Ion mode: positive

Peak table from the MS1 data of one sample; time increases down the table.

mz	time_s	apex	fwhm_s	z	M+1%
114.970	431	1.0e1	7	-	-
121.098	431	6.1e0	4	-	-
381.173	431	6.1e0	3	-	-
167.143	433	7.1e0	4	-	-
115.965	434	1.9e1	18	-	-
199.988	434	9.7e0	4	-	-
135.080	435	6.1e0	2	-	-
137.970	435	9.1e0	4	-	-
112.516	436	1.0e1	4	-	-
158.003	438	1.6e1	8	-	-
182.991	438	1.6e1	3	-	-
102.020	438	9.1e0	6	-	-
171.153	438	6.1e0	4	-	-
258.895	438	1.4e1	7	-	-
111.521	438	1.1e1	4	-	-
112.963	439	1.2e1	5	-	-
159.969	440	1.9e1	8	-	-
111.984	441	2.7e1	23	-	-
226.183	441	1.1e1	4	-	-
236.948	441	8.3e0	6	-	-
433.112	442	1.0e1	6	-	-
139.986	442	2.1e1	10	-	-
473.141	442	1.5e1	6	-	-
127.042	442	1.2e1	4	-	-
182.978	443	2.5e1	6	-	-
184.983	443	1.8e1	8	-	-
115.970	443	1.8e1	3	-	-
126.960	443	1.1e1	4	-	-
112.017	443	4.7e1	35	-	-
432.111	443	1.1e1	6	-	-
130.010	443	1.1e1	4	-	-
110.020	444	2.7e1	29	-	-
401.184	444	9.6e0	4	-	-
171.990	445	1.3e1	10	-	-
158.008	445	1.5e1	6	-	-
111.520	446	1.5e1	5	-	-
139.989	447	1.8e1	3	-	-
143.962	448	1.3e1	6	-	-
153.990	448	9.1e0	5	-	-
241.888	449	2.3e1	10	-	-
323.086	449	5.2e1	6	-	-
279.096	449	1.8e1	6	-	-
159.968	449	1.6e1	6	-	-
156.966	449	1.4e1	6	-	-
303.890	449	9.1e0	6	-	-
238.070	450	3.1e1	5	-	-
510.197	450	1.4e1	4	-	-
114.973	450	1.2e1	4	-	-
223.994	450	6.1e0	4	-	-
112.523	450	6.1e0	6	-	-
139.984	450	1.4e1	6	-	-
148.119	450	7.1e0	5	-	-
145.937	451	1.3e1	9	-	-
383.177	452	1.2e1	4	-	-
596.298	453	2.2e1	4	1	59
139.993	453	1.7e1	5	-	-
313.242	453	1.5e1	3	-	-
177.128	453	5.1e1	4	-	-
712.404	453	4.1e1	5	-	-
489.369	453	2.9e1	3	-	-
133.102	453	2.3e1	7	-	-
1101.578	453	1.7e1	4	-	-
685.451	454	3.9e1	3	-	-
683.477	454	3.4e1	7	1	53
167.148	454	3.0e1	4	-	-
369.199	454	2.4e1	9	-	-
625.476	454	1.9e1	3	-	-
301.259	454	1.8e1	6	-	-
123.116	454	8.1e0	12	-	-
117.072	454	6.1e0	4	-	-
389.166	454	3.2e1	10	-	-
996.481	454	1.6e1	2	-	-
768.312	454	1.3e1	4	-	-
481.317	454	1.2e1	3	-	-
323.092	455	4.1e1	4	-	-
159.118	455	3.8e1	8	-	-
683.463	455	2.7e1	7	-	-
151.113	455	1.7e1	9	-	-
147.119	455	3.7e1	7	-	-
426.186	455	3.2e1	6	-	-
111.086	455	9.1e0	5	-	-
100.510	456	1.8e1	11	-	-
324.085	456	1.6e1	5	-	-
253.071	456	1.9e1	3	-	-
115.965	456	1.7e1	5	-	-
364.156	456	1.0e1	4	-	-
171.996	457	1.7e1	3	-	-
155.002	457	1.6e1	4	-	-
111.981	458	1.7e1	6	-	-
135.116	458	3.1e1	7	-	-
480.234	459	3.9e1	2	-	-
309.104	459	2.2e1	8	-	-
723.418	459	7.1e0	4	-	-
133.104	459	3.4e1	7	-	-
602.342	459	2.6e1	4	-	-
749.307	459	1.5e1	5	-	-
123.082	459	1.2e1	4	-	-
868.435	459	1.0e1	4	-	-
151.109	459	9.9e0	4	-	-
369.014	459	8.1e0	5	-	-
